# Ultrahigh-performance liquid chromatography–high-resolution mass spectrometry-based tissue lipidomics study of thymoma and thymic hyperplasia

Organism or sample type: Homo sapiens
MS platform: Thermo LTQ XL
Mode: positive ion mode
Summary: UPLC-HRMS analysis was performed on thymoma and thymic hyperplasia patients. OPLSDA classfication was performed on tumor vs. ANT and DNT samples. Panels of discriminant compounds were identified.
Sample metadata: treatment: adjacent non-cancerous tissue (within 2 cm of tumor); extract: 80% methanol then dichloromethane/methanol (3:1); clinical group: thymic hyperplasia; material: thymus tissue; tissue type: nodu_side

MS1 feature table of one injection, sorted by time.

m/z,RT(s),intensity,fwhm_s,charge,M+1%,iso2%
306.276,107,5.3e4,6,1,14,-
615.578,107,3.7e4,6,1,25,-
196.837,107,1.3e4,10,-,-,-
1156.049,107,1.2e4,5,1,98,-
370.276,107,1.2e4,8,-,-,-
619.577,107,1.2e4,6,-,-,-
578.416,108,3.3e4,7,1,20,-
105.042,108,3.2e4,6,-,-,-
552.400,108,3.0e4,7,1,19,-
536.369,108,1.9e4,18,1,28,-
945.813,108,1.8e4,6,1,42,-
386.307,108,1.5e4,5,-,-,-
838.556,108,1.4e4,28,1,48,-
653.573,108,1.3e4,7,-,-,-
283.274,109,1.3e5,7,1,10,-
641.593,109,8.7e4,7,1,38,8
592.574,109,2.0e4,7,-,-,-
680.594,109,1.9e4,9,-,-,-
679.589,109,1.6e4,6,-,-,-
365.312,109,1.6e4,7,-,-,-
1182.065,109,1.5e4,6,1,77,34
1124.820,109,1.4e4,8,1,64,35
593.576,109,1.4e4,7,-,-,-
798.561,110,2.4e4,17,1,55,-
971.830,110,1.2e4,6,1,69,-
571.427,110,3.3e4,8,2,42,-
309.290,111,3.0e4,7,-,-,-
355.367,112,8.5e4,13,1,14,-
1080.794,112,2.2e4,8,1,66,26
549.414,113,4.5e4,7,2,54,-
486.335,113,1.3e4,16,1,26,-
527.401,116,6.9e4,7,2,35,-
336.325,116,3.7e4,7,1,10,-
1036.769,116,3.3e4,9,1,51,17
645.626,116,1.8e4,7,1,41,-
419.336,116,1.2e4,10,-,-,-
681.594,119,4.4e4,7,1,35,-
490.423,119,3.2e4,8,1,21,-
510.353,119,2.0e4,8,1,29,-
505.388,120,7.7e4,8,2,45,-
992.743,120,6.3e4,7,1,50,16
840.572,120,1.8e4,26,-,-,-
747.588,120,1.6e4,6,1,40,-
381.296,120,1.4e4,5,-,-,-
741.579,121,2.4e4,7,1,39,-
763.562,121,1.6e4,6,1,57,-
742.633,121,1.3e4,8,1,41,-
814.557,122,3.7e4,14,1,32,7
429.278,122,3.0e4,9,1,17,-
489.334,122,1.7e4,10,1,21,-
770.664,122,1.6e4,8,1,41,-
376.341,123,1.3e4,10,-,-,-
113.107,125,1.2e5,24,-,-,-
483.375,125,8.3e4,7,2,43,-
300.271,126,3.0e4,8,1,12,-
162.112,126,1.8e4,45,-,-,-
355.331,128,4.3e4,7,1,15,-
461.362,128,2.0e4,8,2,50,-
186.043,129,1.4e4,54,-,-,-
115.122,132,1.1e5,8,-,-,-
132.101,132,1.0e5,5,-,-,-
111.091,132,9.2e4,51,-,-,-
460.268,132,2.0e4,52,-,-,-
118.086,134,9.4e4,5,-,-,-
934.639,135,7.6e4,8,1,46,13
130.158,135,2.3e4,183,-,-,-
431.178,136,9.3e4,8,1,17,-
962.670,136,5.3e4,9,1,60,19
290.284,137,1.6e4,8,-,-,-
132.101,140,9.5e4,19,-,-,-
177.033,142,1.1e5,43,-,-,-
167.012,142,2.1e4,54,-,-,-
115.122,144,1.1e5,11,1,5,-
702.211,145,1.3e4,10,1,50,36
118.086,146,9.0e4,22,-,-,-
111.091,147,9.1e4,15,-,-,-
662.585,147,3.8e4,9,1,36,7
484.434,148,1.9e4,9,1,20,-
814.557,155,2.1e4,15,1,43,-
324.216,156,1.8e4,41,1,16,-
410.316,159,1.1e4,8,1,24,-
100.111,160,2.2e4,203,-,-,-
640.535,161,1.1e5,9,1,23,3
240.268,161,9.1e4,11,1,14,-
177.034,163,1.1e5,29,-,-,-
241.252,163,4.9e4,9,-,-,-
283.299,163,4.7e4,9,1,13,-
516.424,163,3.3e4,10,1,21,-
142.026,164,2.7e4,128,-,-,-
118.086,166,8.4e4,58,-,-,-
429.404,166,3.3e4,23,-,-,-
266.284,166,1.3e4,11,-,-,-
115.122,167,1.1e5,17,-,-,-
774.564,167,9.8e4,11,1,29,7
596.508,168,6.2e4,8,1,24,4
772.547,170,3.5e4,10,1,40,-
383.362,170,2.5e4,7,1,16,-
475.356,170,1.6e4,10,1,23,-
800.579,171,1.1e5,10,1,36,7
796.547,173,4.9e4,11,1,41,-
623.644,175,1.2e5,7,1,28,6
355.368,175,1.1e5,9,1,16,-
329.352,175,1.8e4,10,1,16,-
111.091,176,9.6e4,6,-,-,-
383.399,176,6.8e4,14,1,15,-
822.562,176,3.5e4,23,-,-,-
552.482,176,2.8e4,9,1,29,-
304.299,176,1.3e4,12,1,26,-
823.565,179,1.7e4,21,-,-,-
311.305,179,1.4e4,9,1,14,-
508.455,184,1.4e4,9,1,23,-
115.122,187,1.1e5,8,-,-,-
111.091,187,9.5e4,11,-,-,-
184.180,187,3.8e4,187,-,-,-
125.107,188,2.1e4,203,-,-,-
184.073,189,1.2e5,13,-,-,-
550.391,190,1.3e4,12,1,30,-
670.467,191,1.0e5,9,1,34,4
642.435,191,2.4e4,10,1,34,9
115.122,193,1.1e5,16,-,-,-
772.546,197,1.5e4,14,1,43,-
184.073,198,1.2e5,54,-,-,-
698.497,198,1.6e4,9,1,42,-
814.557,198,1.6e4,16,1,49,-
132.101,199,8.5e4,16,-,-,-
516.425,201,1.2e5,9,1,23,2
111.091,201,9.5e4,8,-,-,-
177.034,202,1.1e5,19,-,-,-
415.356,204,5.8e4,10,1,23,-
434.374,204,5.6e4,14,1,18,-
433.367,204,3.6e4,9,-,-,-
488.393,204,2.4e4,9,-,-,-
159.149,204,1.2e4,70,-,-,-
796.547,205,2.5e4,18,1,48,-
185.164,207,1.5e4,126,-,-,-
116.106,208,3.0e4,204,-,-,-
536.502,213,5.4e4,31,-,-,-
383.362,213,1.4e4,9,1,18,-
117.138,214,2.6e4,205,-,-,-
842.588,214,1.9e4,18,1,52,12
157.133,214,1.8e4,126,-,-,-
565.410,216,4.4e4,10,1,27,-
612.162,216,1.2e4,12,1,48,35
174.160,218,7.6e4,214,-,-,-
139.122,218,4.9e4,202,-,-,-
536.486,218,1.5e4,8,1,29,-
537.505,218,1.4e4,35,-,-,-
195.122,218,1.3e4,153,-,-,-
177.033,219,1.1e5,28,-,-,-
132.101,219,8.3e4,17,-,-,-
118.086,219,8.1e4,21,-,-,-
143.154,219,1.8e4,116,-,-,-
115.122,220,1.1e5,17,-,-,-
638.585,220,3.9e4,9,1,37,7
664.601,224,5.5e4,9,1,34,7
556.528,225,4.9e4,9,1,23,-
115.122,226,1.1e5,5,-,-,-
171.149,231,3.6e4,218,-,-,-
802.594,231,1.3e4,14,1,52,-
796.547,232,2.9e4,12,1,46,-
111.091,233,9.7e4,17,-,-,-
182.165,233,1.2e4,73,-,-,-
268.300,234,4.5e4,21,1,15,-
311.330,235,1.8e4,20,1,14,-
822.561,238,2.2e4,12,1,42,-
330.336,238,2.1e4,121,-,-,-
358.367,238,2.0e4,147,-,-,-
782.530,238,1.2e4,15,1,58,-
670.467,240,1.0e5,9,1,29,6
141.138,240,2.8e4,185,-,-,-
114.091,240,1.6e4,206,-,-,-
115.122,242,1.1e5,32,-,-,-
530.345,242,1.6e4,144,-,-,-
118.086,244,7.7e4,15,-,-,-
492.460,244,1.6e4,9,1,19,-
132.101,245,8.2e4,63,-,-,-
448.389,247,1.0e5,9,1,18,2
812.540,247,1.9e4,17,1,44,-
492.440,250,1.2e5,11,1,18,-
447.382,250,1.2e5,8,-,-,-
391.283,250,9.2e4,93,1,14,-
893.756,250,2.0e4,7,1,54,21
469.363,250,1.4e4,7,1,21,-
464.408,250,1.3e4,7,1,24,-
842.587,251,2.0e4,14,1,44,8
279.159,252,5.6e4,217,-,-,-
111.091,254,8.5e4,5,-,-,-
504.440,255,1.3e5,7,1,21,2
906.751,256,1.2e4,5,1,60,17
802.594,259,9.0e4,8,1,36,7
808.582,259,1.4e4,12,1,60,-
850.593,260,2.5e4,16,1,47,-
828.551,260,1.3e4,11,1,52,20
788.542,261,4.6e4,17,1,32,9
784.582,261,1.2e4,12,1,56,-
438.502,262,1.2e4,8,1,35,-
800.578,263,3.5e4,11,1,42,-
512.517,263,2.3e4,12,1,52,-
810.598,265,3.5e4,12,1,38,12
782.531,265,1.2e4,14,1,45,-
924.557,266,2.7e4,10,1,55,15
513.490,266,1.5e4,6,-,-,-
118.086,268,7.7e4,19,-,-,-
512.533,268,1.2e4,9,1,42,-
512.480,269,1.6e4,12,1,23,-
719.567,270,2.5e4,9,1,38,8
796.546,271,1.8e4,9,1,51,-
799.564,271,1.6e4,10,-,-,-
121.122,273,7.8e4,17,-,-,-
116.143,273,3.4e4,153,-,-,-
177.033,275,1.0e5,26,-,-,-
115.122,275,9.4e4,11,-,-,-
802.593,275,4.2e4,9,1,44,-
111.091,276,9.0e4,5,-,-,-
118.086,276,8.0e4,14,1,4,-
822.561,277,1.3e4,12,1,64,-
429.404,278,9.4e4,68,1,15,-
437.344,279,1.5e4,77,-,-,-
698.498,280,8.9e4,8,1,33,6
670.466,280,3.0e4,8,1,32,7
808.582,280,1.8e4,11,1,53,-
900.558,283,9.3e4,9,1,38,8
145.169,283,5.6e4,203,-,-,-
814.557,283,2.8e4,17,1,42,-
782.530,283,1.2e4,13,1,48,-
828.609,285,3.5e4,16,-,-,-
838.557,286,4.1e4,17,1,44,-
778.536,286,2.6e4,10,1,36,11
842.588,286,2.5e4,12,1,57,-
385.345,286,2.2e4,7,1,21,-
784.546,286,1.4e4,8,1,35,-
516.424,287,1.3e5,9,1,17,3
111.091,287,8.1e4,24,-,-,-
800.577,287,2.1e4,11,1,42,-
436.341,289,8.9e4,115,-,-,-
810.599,289,4.3e4,11,1,44,9
402.348,290,2.5e4,8,1,25,-
819.562,290,1.4e4,13,1,47,13
876.556,293,1.8e4,11,1,52,14
548.517,295,1.0e5,8,1,28,4
428.364,295,7.9e4,10,1,13,-
121.122,296,8.7e4,9,-,-,-
118.086,296,7.7e4,4,-,-,-
766.535,296,1.9e4,22,1,40,12
177.033,297,1.0e5,8,-,-,-
852.608,297,2.9e4,13,1,37,-
812.540,297,1.2e4,12,1,56,-
658.524,300,5.6e4,8,1,25,-
678.505,300,4.4e4,9,1,34,5
926.572,301,1.8e4,12,1,54,15
177.033,302,9.6e4,11,-,-,-
574.533,302,3.0e4,9,1,33,8
508.470,303,1.4e4,10,1,29,-
680.580,304,1.3e4,12,-,-,-
829.613,305,1.3e4,11,-,-,-
121.122,306,9.2e4,15,-,-,-
584.559,306,3.9e4,8,1,28,6
812.520,307,2.1e4,8,1,42,-
103.111,307,2.1e4,100,-,-,-
728.520,308,2.5e4,12,1,39,-
771.520,308,1.2e4,10,1,41,-
526.517,308,1.2e4,10,1,40,-
814.557,310,2.7e4,17,1,41,-
701.588,310,1.4e4,12,1,26,-
840.571,311,1.8e4,25,-,-,-
132.101,312,7.4e4,26,-,-,-
795.564,313,1.3e5,15,1,36,8
824.578,313,3.5e4,11,1,47,-
594.483,313,1.2e4,12,1,34,-
784.546,314,1.7e4,11,-,-,-
514.291,314,1.5e4,15,1,18,-
762.504,314,1.3e4,16,-,-,-
902.573,315,1.3e4,12,1,41,-
900.558,319,6.5e4,8,1,43,-
698.498,320,8.5e4,7,1,29,7
860.564,320,5.4e4,10,1,48,14
137.045,320,1.2e4,16,-,-,-
121.122,321,9.4e4,16,-,-,-
804.552,321,8.4e4,11,1,39,-
1170.744,321,4.2e4,5,1,60,18
886.578,321,1.8e4,7,1,54,14
128.193,321,1.4e4,4,-,-,-
445.366,322,8.6e4,17,1,19,3
880.581,322,1.5e4,8,1,48,30
926.573,322,1.3e4,5,-,-,-
429.371,323,2.4e4,21,-,-,-
821.577,323,1.1e4,16,-,-,-
174.160,324,7.4e4,31,-,-,-
324.216,324,2.2e4,8,-,-,-
774.562,324,1.9e4,11,1,41,-
111.091,325,8.1e4,27,-,-,-
852.608,325,4.4e4,8,1,48,-
734.566,325,2.3e4,9,1,38,-
416.364,326,7.9e4,12,-,-,-
672.539,326,2.4e4,7,1,28,-
780.519,326,1.2e4,6,1,51,-
704.521,327,7.6e4,25,1,40,-
384.346,327,3.2e4,130,1,20,-
792.551,327,2.3e4,10,1,55,-
800.578,327,1.7e4,11,1,50,-
250.956,328,6.3e4,22,-,-,-
782.534,328,1.5e4,10,-,-,-
808.512,329,1.2e4,11,1,74,-
122.080,330,2.9e4,14,-,-,-
806.536,331,1.3e5,10,1,42,-
677.557,331,7.3e4,8,1,38,-
806.467,331,2.7e4,9,1,58,23
806.451,331,2.5e4,9,1,60,25
766.536,331,1.6e4,14,-,-,-
807.652,331,1.4e4,9,-,-,-
814.554,332,2.4e4,11,1,55,-
198.715,332,1.4e4,13,-,-,-
854.624,332,1.3e4,20,1,58,-
836.536,332,1.2e4,9,2,92,-
875.541,333,3.7e4,6,2,132,-
105.042,333,3.1e4,7,-,-,-
908.538,333,2.6e4,5,2,94,-
841.549,333,2.4e4,4,2,68,-
834.524,333,2.2e4,10,-,-,-
386.377,333,2.2e4,9,1,33,-
885.535,333,1.8e4,6,2,132,-
251.143,333,1.7e4,14,-,-,-
265.008,333,1.6e4,14,-,-,-
806.358,333,1.5e4,10,3,105,-
428.387,333,1.3e4,11,-,-,-
338.341,333,1.2e4,9,-,-,-
806.208,333,1.1e4,7,2,139,-
807.549,334,1.2e5,9,1,32,-
505.758,334,4.5e4,7,2,54,-
431.351,334,3.4e4,10,-,-,-
922.534,334,3.4e4,9,1,47,-
807.623,334,3.2e4,9,1,22,-
201.645,334,3.0e4,13,2,14,-
196.830,334,2.5e4,7,-,-,-
807.510,334,2.0e4,9,-,-,-
283.018,334,1.7e4,14,-,-,-
990.522,334,1.7e4,9,1,71,-
201.895,334,1.5e4,12,-,-,-
848.046,334,1.3e4,6,1,62,-
429.127,334,1.3e4,9,-,-,-
806.349,334,1.2e4,11,3,169,-
806.899,334,1.1e4,8,2,69,-
121.122,335,1.3e5,56,-,-,-
828.548,335,6.1e4,8,1,43,-
861.544,335,4.5e4,7,2,106,-
283.741,335,2.1e4,9,-,-,-
698.554,335,1.8e4,10,1,47,-
962.527,335,1.7e4,8,1,44,-
806.375,335,1.6e4,9,3,119,-
806.401,335,1.5e4,11,3,126,-
806.298,335,1.4e4,7,2,99,-
894.540,335,1.2e4,9,1,43,-
584.559,336,7.2e4,9,1,30,6
536.502,336,3.5e4,16,1,34,-
146.165,336,2.8e4,12,-,-,-
720.536,336,1.9e4,6,1,34,-
809.595,336,1.7e4,9,-,-,-
806.810,336,1.7e4,7,-,-,-
223.148,336,1.6e4,11,-,-,-
806.731,336,1.4e4,11,-,-,-
807.479,336,1.4e4,6,-,-,-
814.534,336,1.2e4,8,-,-,-
806.340,336,1.2e4,11,2,86,-
848.536,336,1.2e4,5,2,69,-
196.831,336,2.0e4,4,-,-,-
273.493,336,1.6e4,8,-,-,-
738.505,337,4.9e4,8,1,50,-
267.982,337,1.7e4,19,-,-,-
783.560,338,3.5e4,7,-,-,-
784.547,338,2.7e4,14,1,45,-
806.713,338,1.4e4,5,-,-,-
762.505,338,1.2e4,13,1,57,-
554.512,340,1.6e4,8,1,39,-
274.274,341,2.8e4,16,-,-,-
785.586,341,2.7e4,6,-,-,-
807.613,341,2.6e4,5,-,-,-
780.594,341,1.8e4,8,1,59,-
689.532,341,1.4e4,8,-,-,-
417.367,341,1.3e4,20,-,-,-
115.122,342,9.9e4,11,1,4,-
118.086,342,9.4e4,104,-,-,-
111.091,342,7.8e4,11,-,-,-
132.101,342,7.8e4,71,-,-,-
145.169,342,5.4e4,10,-,-,-
116.143,342,3.2e4,11,-,-,-
184.180,342,2.9e4,10,-,-,-
116.106,342,1.9e4,13,-,-,-
100.111,342,1.3e4,10,-,-,-
171.149,343,3.2e4,53,-,-,-
692.520,343,2.4e4,11,1,41,-
125.107,343,1.2e4,18,-,-,-
130.158,344,1.4e4,10,-,-,-
516.424,344,1.4e4,14,-,-,-
530.346,344,1.3e4,8,-,-,-
174.160,345,8.4e4,11,1,5,-
279.159,345,4.6e4,59,-,-,-
436.341,345,4.6e4,10,1,23,-
139.122,345,3.4e4,12,-,-,-
104.106,345,2.8e4,10,-,-,-
324.216,345,2.2e4,10,-,-,-
